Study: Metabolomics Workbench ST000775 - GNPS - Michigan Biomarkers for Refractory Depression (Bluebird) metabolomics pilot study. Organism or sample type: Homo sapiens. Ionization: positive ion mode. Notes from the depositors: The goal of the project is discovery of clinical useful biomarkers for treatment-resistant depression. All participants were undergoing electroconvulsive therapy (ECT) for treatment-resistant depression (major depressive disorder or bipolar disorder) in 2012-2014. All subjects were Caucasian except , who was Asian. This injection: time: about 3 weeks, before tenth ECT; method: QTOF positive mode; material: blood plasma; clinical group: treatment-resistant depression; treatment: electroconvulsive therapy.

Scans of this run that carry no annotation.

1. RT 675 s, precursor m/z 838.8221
peak(537.5237, 18.0) / peak(551.4996, 6.2) / peak(551.5208, 2.3) /
peak(565.5502, 100.0) / peak(579.5358, 8.1) / peak(593.5814, 4.2) /
peak(761.5110, 2.7) / peak(778.6120, 3.4) / peak(821.7922, 10.9)

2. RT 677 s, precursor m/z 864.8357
peak(549.4890, 2.8) / peak(563.5434, 16.2) / peak(565.5535, 64.4) /
peak(577.5158, 18.9) / peak(591.5669, 97.3) / peak(593.5820, 17.0) /
peak(605.5485, 3.5) / peak(619.6089, 4.7) / peak(782.5632, 2.4) /
peak(806.5506, 3.1) / peak(847.8011, 19.1) / peak(864.8268, 100.0)

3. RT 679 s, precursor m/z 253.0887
peak(59.0631, 41.0) / peak(88.9378, 2.6) / peak(114.9531, 2.2) /
peak(116.9686, 70.2) / peak(134.9798, 5.6) / peak(152.9899, 2.6) /
peak(193.0021, 2.7) / peak(195.0376, 100.0) / peak(253.0912, 10.8)

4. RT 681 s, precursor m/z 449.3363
peak(59.0625, 100.0) / peak(116.9672, 18.6) / peak(195.0395, 49.8) /
peak(217.0194, 9.4) / peak(237.0802, 8.7) / peak(255.0869, 13.3) /
peak(255.2809, 11.6) / peak(263.0068, 8.1) / peak(293.0017, 9.7) /
peak(306.9932, 12.4) / peak(320.9948, 10.2) / peak(371.9649, 8.2) /
peak(388.9758, 9.8) / peak(391.0900, 16.8)

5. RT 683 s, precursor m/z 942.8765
peak(369.3485, 2.8) / peak(573.4892, 1.7) / peak(599.5089, 6.6) /
peak(601.5097, 2.0) / peak(603.5316, 1.7) / peak(619.6019, 3.2) /
peak(643.5997, 18.9) / peak(645.6158, 51.3) / peak(647.6355, 13.3) /
peak(669.6153, 14.8) / peak(671.6281, 8.4) / peak(673.6600, 1.3) /
peak(925.8559, 26.7) / peak(942.8680, 100.0)

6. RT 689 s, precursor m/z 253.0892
peak(59.0633, 43.5) / peak(88.9379, 3.2) / peak(114.9526, 3.0) /
peak(116.9686, 76.0) / peak(134.9786, 6.4) / peak(152.9891, 2.9) /
peak(195.0366, 100.0) / peak(253.0902, 12.2)

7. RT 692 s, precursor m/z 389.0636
peak(116.9685, 28.6) / peak(134.9792, 4.2) / peak(195.0365, 100.0) /
peak(371.0540, 22.0) / peak(389.0650, 7.6)

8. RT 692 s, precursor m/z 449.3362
peak(59.0630, 100.0) / peak(116.9698, 17.9) / peak(195.0382, 42.1) /
peak(197.0367, 17.6) / peak(239.0062, 22.0) / peak(255.0906, 25.8) /
peak(344.9635, 12.0) / peak(361.0308, 17.9) / peak(368.3279, 11.9) /
peak(387.0811, 12.7) / peak(389.0072, 21.2) / peak(391.0605, 26.6) /
peak(414.3096, 13.7) / peak(431.3723, 16.2)

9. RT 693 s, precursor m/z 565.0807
peak(116.9686, 2.9) / peak(195.0364, 22.5) / peak(268.9513, 2.1) /
peak(310.9969, 5.4) / peak(329.0072, 11.6) / peak(353.0447, 2.4) /
peak(371.0549, 100.0) / peak(565.0836, 10.8)

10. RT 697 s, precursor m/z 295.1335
peak(116.9687, 54.6) / peak(134.9793, 6.5) / peak(152.9884, 2.5) /
peak(195.0365, 100.0) / peak(196.0400, 4.1) / peak(237.0840, 97.4) /
peak(295.1368, 3.2)

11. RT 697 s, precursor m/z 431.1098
peak(116.9683, 16.9) / peak(134.9785, 3.4) / peak(195.0363, 69.9) /
peak(237.0836, 100.0) / peak(431.1138, 9.7)

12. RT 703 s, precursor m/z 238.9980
peak(80.9487, 4.6) / peak(88.9378, 4.6) / peak(105.0340, 16.8) /
peak(116.9688, 52.6) / peak(117.9721, 16.7) / peak(118.9743, 5.5) /
peak(134.9778, 4.0) / peak(152.8921, 3.7) / peak(163.0771, 30.2) /
peak(180.9781, 8.4) / peak(195.0366, 4.0) / peak(196.0398, 15.8) /
peak(197.0414, 45.8) / peak(238.9996, 100.0)

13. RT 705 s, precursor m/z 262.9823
peak(82.9998, 10.7) / peak(101.0102, 15.0) / peak(101.9501, 23.7) /
peak(104.9929, 51.8) / peak(116.9688, 13.2) / peak(143.0193, 10.0) /
peak(143.0558, 30.1) / peak(162.0070, 15.5) / peak(180.9811, 11.9) /
peak(195.0388, 17.6) / peak(203.0386, 10.8) / peak(203.0760, 15.8) /
peak(203.1131, 19.2) / peak(262.9820, 100.0)

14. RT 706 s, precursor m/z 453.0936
peak(217.0177, 31.1) / peak(259.0643, 100.0) / peak(453.0927, 29.9)

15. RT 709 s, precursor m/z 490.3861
peak(83.0873, 4.9) / peak(100.1128, 53.7) / peak(116.9689, 7.7) /
peak(195.0363, 45.2) / peak(196.0408, 17.3) / peak(237.0841, 47.9) /
peak(238.0872, 52.2) / peak(296.1461, 11.8) / peak(391.2810, 4.1) /
peak(430.0556, 3.7) / peak(432.1140, 14.6) / peak(455.3277, 6.4) /
peak(473.3042, 5.8) / peak(490.3891, 100.0)

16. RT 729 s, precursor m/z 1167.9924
peak(429.3735, 100.0) / peak(430.3802, 2.7) / peak(445.3680, 35.1) /
peak(503.4198, 4.8) / peak(1167.9926, 93.1)

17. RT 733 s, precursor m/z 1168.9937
peak(165.0915, 1.8) / peak(429.3722, 77.8) / peak(430.3751, 47.5) /
peak(445.3669, 26.5) / peak(446.3704, 16.2) / peak(503.4171, 3.2) /
peak(504.4213, 3.0) / peak(1110.9437, 1.8) / peak(1168.9938, 100.0)

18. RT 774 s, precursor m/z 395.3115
peak(59.0630, 14.2) / peak(98.9400, 7.0) / peak(105.0296, 5.0) /
peak(140.9867, 12.0) / peak(195.0344, 14.3) / peak(201.0436, 100.0) /
peak(219.0538, 8.6) / peak(232.9829, 19.0) / peak(269.0363, 12.0) /
peak(293.0055, 10.0) / peak(294.0066, 5.3) / peak(313.0206, 5.7) /
peak(335.0510, 23.9) / peak(353.9488, 5.7)

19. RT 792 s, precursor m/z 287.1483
peak(59.0634, 42.8) / peak(104.9931, 33.6) / peak(113.0631, 40.5) /
peak(116.9685, 100.0) / peak(146.9147, 35.0) / peak(152.9497, 24.3) /
peak(193.0035, 23.7) / peak(194.9974, 40.3) / peak(227.0408, 51.4) /
peak(227.0597, 24.7) / peak(228.9149, 39.7) / peak(252.2028, 42.7) /
peak(252.9665, 33.4) / peak(270.2828, 59.3)

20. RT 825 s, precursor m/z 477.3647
peak(59.0625, 36.8) / peak(195.0365, 26.5) / peak(217.0173, 25.7) /
peak(223.0290, 15.5) / peak(259.0608, 11.7) / peak(314.9837, 12.5) /
peak(345.0974, 13.0) / peak(356.9478, 21.1) / peak(372.9927, 11.6) /
peak(416.9528, 12.7) / peak(416.9858, 19.1) / peak(417.0558, 64.3) /
peak(460.2804, 11.2) / peak(477.3699, 100.0)

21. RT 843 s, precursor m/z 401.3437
peak(59.0628, 7.1) / peak(217.0190, 3.3) / peak(238.9988, 8.9) /
peak(259.0661, 13.9) / peak(280.9349, 5.7) / peak(281.0446, 3.2) /
peak(289.0689, 5.5) / peak(296.9573, 10.0) / peak(340.9724, 13.5) /
peak(341.0928, 11.2) / peak(343.0808, 10.5) / peak(365.3218, 3.8) /
peak(383.3293, 8.6) / peak(401.3408, 100.0)

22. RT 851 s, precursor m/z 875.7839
peak(575.5005, 6.3) / peak(576.5068, 13.7) / peak(577.5168, 5.1) /
peak(578.5229, 9.0) / peak(601.4958, 1.2) / peak(601.5207, 3.3) /
peak(601.5486, 0.9) / peak(602.5204, 13.2) / peak(603.5330, 1.6) /
peak(604.5399, 3.3) / peak(681.5685, 1.2) / peak(815.4375, 0.5) /
peak(858.7543, 3.2) / peak(875.7862, 100.0)

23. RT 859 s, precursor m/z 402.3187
peak(214.9549, 23.8) / peak(237.9702, 39.0) / peak(256.9651, 77.5) /
peak(257.0013, 25.5) / peak(259.0666, 24.5) / peak(281.9573, 40.3) /
peak(283.2617, 30.0) / peak(339.1580, 21.5) / peak(341.9416, 73.8) /
peak(342.0858, 28.8) / peak(344.0859, 28.9) / peak(367.2893, 23.6) /
peak(385.2149, 14.7) / peak(385.2971, 100.0)

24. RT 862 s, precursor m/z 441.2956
peak(59.0624, 5.4) / peak(182.9975, 4.0) / peak(195.0366, 3.2) /
peak(217.0192, 7.1) / peak(243.0179, 2.9) / peak(261.0277, 11.6) /
peak(320.9718, 2.5) / peak(321.0482, 3.7) / peak(364.1967, 2.5) /
peak(380.9565, 7.8) / peak(381.0111, 10.4) / peak(381.0669, 3.1) /
peak(383.3087, 8.0) / peak(441.2975, 100.0)

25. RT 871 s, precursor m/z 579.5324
peak(59.0629, 1.4) / peak(85.0997, 0.9) / peak(195.0366, 3.8) /
peak(238.9985, 1.3) / peak(253.0897, 2.4) / peak(253.2493, 1.6) /
peak(343.2605, 0.9) / peak(385.1815, 2.0) / peak(385.2220, 4.0) /
peak(385.2928, 0.7) / peak(475.9479, 0.8) / peak(519.2661, 1.5) /
peak(519.2959, 1.1) / peak(579.5340, 100.0)

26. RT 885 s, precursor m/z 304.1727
peak(69.0356, 7.6) / peak(98.9761, 4.0) / peak(104.9923, 3.7) /
peak(111.1173, 4.0) / peak(113.0602, 100.0) / peak(159.0334, 2.3) /
peak(183.9525, 9.8) / peak(199.1690, 5.3) / peak(244.0117, 3.3) /
peak(262.9818, 11.6) / peak(287.1490, 14.7) / peak(304.1750, 21.2)

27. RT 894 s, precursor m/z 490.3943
peak(100.1133, 50.0) / peak(116.9680, 9.4) / peak(195.0373, 44.9) /
peak(196.0387, 28.6) / peak(237.0845, 68.0) / peak(238.0871, 65.3) /
peak(254.0918, 4.9) / peak(295.1353, 9.2) / peak(296.1400, 17.1) /
peak(342.0190, 5.7) / peak(429.9700, 10.6) / peak(430.0125, 10.6) /
peak(455.3430, 6.0) / peak(490.3904, 100.0)

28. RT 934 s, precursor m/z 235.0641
peak(57.0732, 19.2) / peak(98.9763, 38.7) / peak(114.9531, 42.6) /
peak(128.9689, 15.8) / peak(132.9625, 33.7) / peak(133.9671, 24.5) /
peak(156.9995, 33.7) / peak(158.0122, 41.1) / peak(179.1062, 69.7) /
peak(193.0200, 100.0) / peak(217.0167, 46.6) / peak(217.0516, 18.2) /
peak(218.1111, 19.5) / peak(235.0655, 68.1)

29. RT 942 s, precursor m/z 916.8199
peak(59.0628, 3.6) / peak(722.4641, 2.4) / peak(722.4904, 6.4) /
peak(722.5912, 1.0) / peak(749.4697, 1.4) / peak(821.4666, 4.5) /
peak(839.4499, 2.2) / peak(839.5101, 1.3) / peak(851.5192, 2.2) /
peak(856.5241, 1.5) / peak(881.5779, 4.1) / peak(899.5365, 1.9) /
peak(899.5725, 1.1) / peak(916.8113, 100.0)

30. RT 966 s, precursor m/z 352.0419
peak(59.0627, 2.3) / peak(146.8729, 20.3) / peak(148.8891, 25.3) /
peak(195.0374, 4.8) / peak(232.9231, 5.4) / peak(232.9827, 100.0) /
peak(250.9922, 18.9) / peak(292.0207, 9.1) / peak(293.0045, 67.5) /
peak(311.0137, 13.0) / peak(335.2194, 2.4) / peak(352.0435, 14.2)
